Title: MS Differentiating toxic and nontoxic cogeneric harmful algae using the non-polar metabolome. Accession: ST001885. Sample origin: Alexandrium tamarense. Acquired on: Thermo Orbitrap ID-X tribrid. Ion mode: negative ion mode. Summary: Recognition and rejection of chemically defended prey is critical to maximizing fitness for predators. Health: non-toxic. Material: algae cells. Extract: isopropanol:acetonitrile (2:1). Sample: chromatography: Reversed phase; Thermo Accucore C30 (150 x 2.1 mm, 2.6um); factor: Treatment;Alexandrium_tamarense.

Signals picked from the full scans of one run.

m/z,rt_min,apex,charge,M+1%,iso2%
855.595,2.82,3.0e5,1,53,-
869.468,2.82,2.6e5,-,-,-
967.665,2.82,1.5e5,-,-,-
1771.034,2.83,3.1e5,-,-,-
763.479,2.83,2.6e5,-,-,-
881.575,2.83,2.5e5,-,-,-
695.391,2.83,1.4e5,-,-,-
931.689,2.84,4.6e5,1,54,-
820.475,2.84,2.0e5,-,-,-
1632.033,2.84,2.0e5,-,-,-
1269.769,2.84,1.6e5,-,-,-
869.611,2.84,1.1e5,-,-,-
930.466,2.85,2.4e5,-,-,-
1569.961,2.85,2.1e5,-,-,-
728.457,2.85,1.5e5,-,-,-
957.544,2.86,3.3e5,-,-,-
958.560,2.86,2.2e5,-,-,-
1571.933,2.86,2.1e5,1,95,-
800.881,2.86,1.7e5,-,-,-
203.497,2.86,1.5e5,-,-,-
788.486,2.87,4.8e5,-,-,-
806.917,2.87,3.7e5,-,-,-
820.123,2.87,3.7e5,-,-,-
723.436,2.87,2.8e5,1,51,-
821.138,2.87,2.3e5,-,-,-
1916.124,2.87,2.1e5,1,180,-
868.486,2.87,2.1e5,-,-,-
764.483,2.87,1.4e5,-,-,-
767.457,2.87,1.4e5,-,-,-
826.376,2.87,1.4e5,-,-,-
839.477,2.87,1.1e5,-,-,-
993.536,2.88,5.1e5,1,75,30
173.435,2.88,4.7e5,-,-,-
957.559,2.88,4.7e5,1,31,-
680.511,2.88,4.5e5,-,-,-
911.586,2.88,3.8e5,1,44,-
1535.954,2.88,3.7e5,-,-,-
1726.041,2.88,3.5e5,-,-,-
839.564,2.88,3.2e5,-,-,-
663.365,2.88,2.5e5,-,-,-
807.908,2.88,2.1e5,-,-,-
275.202,2.88,2.1e5,-,-,-
762.517,2.88,1.4e5,-,-,-
913.405,2.88,1.1e5,-,-,-
727.454,2.89,2.8e5,-,-,-
1728.049,2.89,2.4e5,1,87,-
590.445,2.89,2.3e5,-,-,-
925.463,2.89,2.1e5,-,-,-
1850.851,2.89,1.3e5,-,-,-
655.396,2.89,1.2e5,-,-,-
173.436,2.90,3.7e5,-,-,-
682.490,2.90,2.1e5,-,-,-
768.465,2.90,2.0e5,-,-,-
767.464,2.90,1.8e5,-,-,-
910.496,2.90,1.7e5,-,-,-
239.060,2.90,9.7e4,-,-,-
803.198,2.91,5.1e5,1,50,49
1071.552,2.91,5.1e5,1,87,33
665.381,2.91,3.1e5,-,-,-
761.488,2.91,2.8e5,-,-,-
679.396,2.91,2.2e5,-,-,-
889.536,2.91,2.2e5,1,48,-
443.248,2.91,2.1e5,-,-,-
748.488,2.91,1.6e5,-,-,-
913.474,2.91,1.6e5,-,-,-
818.460,2.91,1.6e5,-,-,-
869.487,2.91,1.5e5,-,-,-
1117.543,2.91,1.4e5,-,-,-
945.480,2.91,1.3e5,-,-,-
841.474,2.91,8.8e4,-,-,-
860.590,2.92,4.8e5,-,-,-
723.484,2.92,4.4e5,1,52,-
639.448,2.92,3.8e5,1,31,-
1027.564,2.92,3.2e5,1,62,-
963.471,2.92,1.6e5,-,-,-
795.406,2.92,1.3e5,-,-,-
825.480,2.92,1.3e5,-,-,-
833.483,2.92,1.3e5,-,-,-
787.515,2.92,1.3e5,-,-,-
997.501,2.92,1.1e5,-,-,-
623.370,2.92,1.0e5,-,-,-
487.395,2.93,4.2e5,1,30,-
669.437,2.93,3.2e5,1,55,-
721.469,2.93,1.9e5,-,-,-
1634.049,2.93,1.5e5,1,65,-
1162.919,2.93,1.2e5,-,-,-
927.533,2.93,1.1e5,-,-,-
847.521,2.93,1.0e5,-,-,-
719.453,2.93,9.0e4,-,-,-
1032.545,2.93,8.5e4,-,-,-
867.559,2.93,8.2e4,-,-,-
747.484,2.93,1.9e5,-,-,-
898.627,2.93,1.5e5,1,48,-
664.479,2.93,1.4e5,-,-,-
678.495,2.93,1.4e5,-,-,-
1765.952,2.93,1.0e5,-,-,-
519.027,2.93,9.2e4,-,-,-
748.498,2.93,8.4e4,1,61,-
825.416,2.93,8.4e4,-,-,-
221.118,2.93,7.8e4,-,-,-
711.423,2.94,5.0e5,1,50,-
895.590,2.94,4.3e5,1,59,18
887.499,2.94,2.2e5,1,64,-
770.543,2.94,1.4e5,1,44,-
965.632,2.94,1.3e5,-,-,-
345.104,2.94,1.3e5,-,-,-
772.491,2.94,1.1e5,-,-,-
940.616,2.94,1.1e5,-,-,-
1262.913,2.94,1.0e5,-,-,-
159.975,2.94,1.0e5,-,-,-
785.485,2.94,9.4e4,-,-,-
1417.723,2.94,8.3e4,-,-,-
781.752,2.95,2.1e5,1,60,-
481.363,2.95,2.1e5,-,-,-
299.099,2.95,2.0e5,-,-,-
527.353,2.95,1.9e5,1,37,-
373.010,2.95,1.6e5,-,-,-
403.346,2.95,1.5e5,-,-,-
932.551,2.95,1.5e5,1,65,-
1002.689,2.95,1.3e5,1,47,-
876.563,2.95,1.2e5,-,-,-
341.004,2.95,1.2e5,-,-,-
192.989,2.95,1.1e5,-,-,-
437.023,2.95,1.0e5,-,-,-
473.004,2.95,9.6e4,-,-,-
241.011,2.95,8.9e4,-,-,-
709.407,2.95,8.7e4,-,-,-
319.001,2.95,7.8e4,-,-,-
250.995,2.95,7.7e4,-,-,-
876.585,2.96,4.6e5,1,57,19
764.532,2.96,4.3e5,1,49,-
623.453,2.96,2.8e5,1,34,-
462.359,2.96,2.0e5,1,33,-
465.432,2.96,1.5e5,1,36,-
831.527,2.96,1.0e5,-,-,-
194.989,2.96,9.8e4,-,-,-
433.012,2.96,9.3e4,-,-,-
677.381,2.97,5.1e5,1,42,-
883.483,2.97,3.9e5,-,-,-
805.467,2.97,1.4e5,-,-,-
769.465,2.97,1.3e5,1,49,-
793.454,2.97,1.1e5,-,-,-
850.568,2.97,1.0e5,-,-,-
453.359,2.97,1.0e5,-,-,-
778.458,2.97,9.8e4,-,-,-
665.417,2.98,5.0e5,1,46,12
926.601,2.98,3.9e5,1,60,16
827.496,2.98,2.7e5,1,54,-
667.396,2.98,2.0e5,1,44,-
1609.991,2.98,1.6e5,1,108,-
810.484,2.98,1.1e5,-,-,-
1607.977,2.98,9.8e4,1,82,-
686.477,2.98,9.1e4,-,-,-
533.043,2.98,8.9e4,-,-,-
696.506,2.99,4.4e5,1,53,15
814.548,2.99,3.2e5,1,45,14
856.485,2.99,2.7e5,1,46,-
865.492,2.99,1.6e5,1,43,-
668.511,2.99,9.7e4,-,-,-
495.443,2.99,8.8e4,-,-,-
793.490,3.00,2.3e5,-,-,-
828.518,3.00,1.8e5,1,62,-
618.458,3.00,1.3e5,-,-,-
1587.988,3.00,1.2e5,-,-,-
776.532,3.00,1.0e5,-,-,-
705.429,3.00,9.1e4,-,-,-
1701.981,3.00,8.7e4,1,90,77
861.593,3.01,2.5e5,1,51,-
346.177,3.01,1.9e5,-,-,-
695.510,3.01,1.8e5,1,25,-
832.615,3.01,1.2e5,-,-,-
301.217,3.01,1.1e5,-,-,-
535.474,3.01,1.0e5,-,-,-
846.461,3.01,9.8e4,-,-,-
1062.925,3.01,9.3e4,-,-,-
1209.663,3.01,8.8e4,1,78,-
826.533,3.01,7.7e4,-,-,-
796.559,3.02,2.5e5,1,52,-
1676.979,3.02,9.1e4,-,-,-
739.452,3.02,8.1e4,-,-,-
883.627,3.02,8.0e4,-,-,-
969.454,3.02,8.0e4,-,-,-
940.513,3.03,3.3e5,1,54,-
702.443,3.03,2.4e5,1,43,-
1005.502,3.03,1.4e5,1,57,-
941.517,3.03,1.2e5,-,-,-
517.267,3.03,1.1e5,-,-,-
905.471,3.03,1.0e5,-,-,-
1771.113,3.04,4.0e5,1,118,49
975.533,3.04,3.8e5,-,-,-
1769.101,3.04,9.2e4,1,173,-
1212.917,3.05,1.6e5,-,-,-
1869.134,3.05,1.3e5,1,113,97
1051.255,3.05,1.2e5,-,-,-
332.998,3.05,9.2e4,-,-,-
1685.076,3.05,8.1e4,-,-,-
1005.580,3.05,5.0e5,1,72,22
1044.604,3.05,2.7e5,1,47,19
897.570,3.05,1.8e5,1,50,-
966.588,3.05,1.8e5,1,56,26
1909.237,3.05,1.6e5,1,62,-
735.469,3.05,1.0e5,1,74,-
1312.910,3.05,8.0e4,-,-,-
846.574,3.06,3.1e5,1,74,-
931.689,3.06,1.9e5,1,67,-
958.567,3.06,1.4e5,-,-,-
785.485,3.06,1.2e5,-,-,-
802.548,3.07,5.2e5,1,49,14
764.436,3.07,3.7e5,1,34,-
889.536,3.07,2.2e5,1,48,-
781.478,3.07,2.1e5,1,54,-
505.333,3.07,1.9e5,1,36,-
373.010,3.07,1.2e5,-,-,-
158.975,3.08,4.3e5,-,-,-
461.307,3.08,3.4e5,1,33,-
832.513,3.08,2.7e5,1,50,-
791.496,3.08,2.1e5,1,58,-
1000.556,3.08,1.5e5,1,70,-
644.453,3.08,1.2e5,-,-,-
621.391,3.08,1.2e5,1,38,-
727.454,3.08,1.2e5,-,-,-
323.013,3.08,1.2e5,-,-,-
683.427,3.08,1.1e5,-,-,-
881.575,3.08,1.1e5,-,-,-
291.008,3.08,1.1e5,-,-,-
814.531,3.08,1.0e5,-,-,-
226.995,3.08,9.6e4,-,-,-
681.412,3.08,9.3e4,-,-,-
831.528,3.08,9.1e4,-,-,-
832.477,3.08,9.0e4,-,-,-
447.027,3.08,8.6e4,-,-,-
479.091,3.08,8.2e4,-,-,-
383.189,3.09,3.9e5,1,21,-
704.495,3.09,3.3e5,1,32,-
883.483,3.09,2.5e5,1,57,-
1687.091,3.09,1.6e5,1,100,-
1774.132,3.09,1.2e5,1,76,-
502.355,3.09,1.0e5,-,-,-
700.492,3.09,9.2e4,-,-,-
368.998,3.09,9.1e4,-,-,-
519.027,3.09,8.5e4,-,-,-
213.015,3.09,8.4e4,-,-,-
673.408,3.09,8.3e4,-,-,-
760.454,3.10,2.2e5,-,-,-
973.511,3.10,1.1e5,-,-,-
848.503,3.10,9.1e4,-,-,-
1004.533,3.10,8.3e4,-,-,-
855.595,3.10,8.2e4,-,-,-
1543.055,3.11,4.8e5,1,85,36
969.524,3.11,2.3e5,1,64,-
896.517,3.11,2.2e5,1,53,-
858.501,3.11,2.1e5,1,46,38
866.556,3.11,2.0e5,1,49,-
761.458,3.11,1.9e5,-,-,-
173.436,3.11,1.8e5,-,-,-
283.265,3.11,1.3e5,-,-,-
355.019,3.11,1.2e5,-,-,-
1578.129,3.11,1.1e5,1,78,-
834.606,3.11,1.1e5,-,-,-
451.039,3.11,1.1e5,-,-,-
1613.012,3.11,9.0e4,-,-,-
867.508,3.11,8.8e4,-,-,-
674.472,3.11,8.7e4,-,-,-
663.448,3.11,8.5e4,-,-,-
861.513,3.11,8.0e4,-,-,-
788.486,3.12,4.0e5,-,-,-
1253.773,3.12,2.3e5,1,63,48
1045.591,3.12,2.1e5,1,69,-
941.505,3.12,1.3e5,1,59,-
471.400,3.12,1.3e5,-,-,-
669.404,3.12,1.2e5,-,-,-
795.506,3.12,1.2e5,1,61,-
811.501,3.12,7.8e4,-,-,-
987.534,3.13,2.6e5,1,61,-
897.643,3.13,1.2e5,1,48,-
1003.530,3.13,1.1e5,-,-,-
991.502,3.13,1.0e5,-,-,-
974.515,3.13,1.0e5,-,-,-
505.011,3.13,9.0e4,-,-,-
685.443,3.13,8.8e4,-,-,-
744.460,3.13,8.1e4,-,-,-
629.023,3.13,8.0e4,-,-,-
1592.017,3.13,7.9e4,-,-,-
944.572,3.14,1.5e5,1,70,-
829.512,3.14,1.0e5,1,51,-
750.514,3.14,9.0e4,-,-,-
1708.175,3.14,8.2e4,1,107,-
741.472,3.15,1.7e5,1,41,-
1663.094,3.15,1.2e5,1,146,61
776.486,3.15,8.6e4,-,-,-
921.499,3.15,8.0e4,-,-,-
593.405,3.16,4.5e5,1,33,-
615.463,3.16,2.7e5,1,40,-
768.527,3.16,2.6e5,1,43,-
1055.596,3.16,2.1e5,1,58,-
763.389,3.16,1.9e5,1,63,-
673.468,3.16,1.7e5,-,-,-
696.542,3.16,1.2e5,-,-,-
1609.997,3.16,1.1e5,1,123,-
963.548,3.16,9.1e4,-,-,-
538.376,3.16,7.8e4,-,-,-
789.495,3.17,4.2e5,1,52,-
1559.980,3.17,4.2e5,1,83,55
409.311,3.17,2.4e5,1,31,-
1595.055,3.17,1.6e5,1,126,50
985.519,3.17,1.4e5,1,79,-
1131.666,3.17,1.3e5,1,67,-
1253.825,3.17,1.3e5,1,61,-
537.018,3.17,9.2e4,-,-,-
741.495,3.17,8.7e4,-,-,-
930.537,3.17,8.4e4,-,-,-
1585.047,3.17,7.9e4,-,-,-
831.455,3.17,4.7e5,1,43,-
879.503,3.17,4.0e5,1,64,18
911.585,3.17,2.8e5,1,48,-
692.422,3.17,2.3e5,-,-,-
728.459,3.17,2.1e5,1,30,-
769.464,3.17,1.7e5,-,-,-
619.436,3.17,1.7e5,1,51,-
639.382,3.17,1.1e5,-,-,-
950.529,3.17,1.0e5,1,95,-
231.932,3.17,1.0e5,-,-,-
1615.026,3.17,1.0e5,-,-,-
914.579,3.17,8.7e4,1,47,-
1535.981,3.18,4.9e5,1,100,53
839.564,3.18,3.8e5,1,49,-
1527.942,3.18,3.2e5,1,79,58
595.411,3.18,1.2e5,1,40,-
665.463,3.18,1.0e5,-,-,-
633.035,3.18,9.7e4,-,-,-
650.500,3.18,8.1e4,-,-,-
807.482,3.19,4.0e5,1,58,26
887.532,3.19,3.9e5,1,49,-
666.495,3.19,3.6e5,1,42,-
669.452,3.19,2.2e5,1,49,-
931.489,3.19,2.2e5,-,-,-
711.505,3.19,1.4e5,1,59,-
790.486,3.19,1.1e5,-,-,-
300.992,3.19,8.4e4,-,-,-
435.007,3.19,8.0e4,-,-,-
242.987,3.19,7.8e4,-,-,-
1143.633,3.20,3.6e5,1,77,28
937.514,3.20,2.9e5,1,81,-
838.486,3.20,2.0e5,-,-,-
485.433,3.20,8.2e4,-,-,-
1635.064,3.21,3.0e5,1,130,67
239.060,3.21,1.6e5,-,-,-
1065.272,3.22,1.2e5,1,39,-
1916.201,3.22,1.0e5,1,43,-
788.486,3.23,3.5e5,-,-,-
461.307,3.23,2.6e5,1,35,-
685.443,3.23,1.3e5,1,50,-
832.512,3.23,1.3e5,1,56,-
856.553,3.24,1.3e5,-,-,-
856.563,3.25,1.7e5,1,73,-
856.573,3.26,8.6e4,-,-,-
818.496,3.27,2.7e5,1,47,-
791.487,3.28,2.3e5,1,57,-
1666.962,3.28,8.0e4,-,-,-
650.500,3.29,1.1e5,-,-,-
823.245,3.29,1.1e5,-,-,-
247.000,3.29,8.3e4,-,-,-
756.532,3.29,1.5e5,1,59,56
1639.093,3.29,1.2e5,1,132,73
809.963,3.29,1.2e5,-,-,-
716.532,3.30,4.4e5,1,42,13
1422.994,3.30,2.6e5,1,101,47
756.542,3.30,1.8e5,1,57,-
790.548,3.30,1.8e5,-,-,-
609.427,3.30,1.4e5,1,59,-
455.014,3.30,1.2e5,-,-,-
718.511,3.31,2.8e5,1,48,-
651.426,3.31,9.4e4,-,-,-
1656.117,3.32,1.4e5,1,88,66
760.558,3.32,9.0e4,1,76,-
473.004,3.32,8.8e4,-,-,-
789.483,3.33,3.1e5,1,44,-
779.487,3.33,1.1e5,1,63,-
930.543,3.33,1.1e5,1,53,-
487.020,3.33,1.0e5,-,-,-
756.523,3.33,9.7e4,-,-,-
791.552,3.33,9.0e4,-,-,-
601.029,3.33,8.3e4,-,-,-
695.434,3.34,2.0e5,1,52,-
405.017,3.34,1.2e5,-,-,-
1540.064,3.34,9.5e4,-,-,-
934.627,3.34,9.4e4,1,48,-
1017.545,3.34,8.5e4,-,-,-
646.490,3.35,4.8e5,1,40,-
625.422,3.35,1.9e5,1,38,-
952.538,3.35,8.7e4,-,-,-
985.519,3.36,3.2e5,1,71,27
748.498,3.36,1.5e5,-,-,-
835.483,3.36,1.5e5,-,-,-
204.989,3.36,9.5e4,-,-,-
337.029,3.36,8.5e4,-,-,-
465.018,3.36,8.2e4,-,-,-
883.486,3.36,7.7e4,-,-,-
955.564,3.37,3.3e5,1,58,-
890.600,3.37,2.6e5,1,53,-
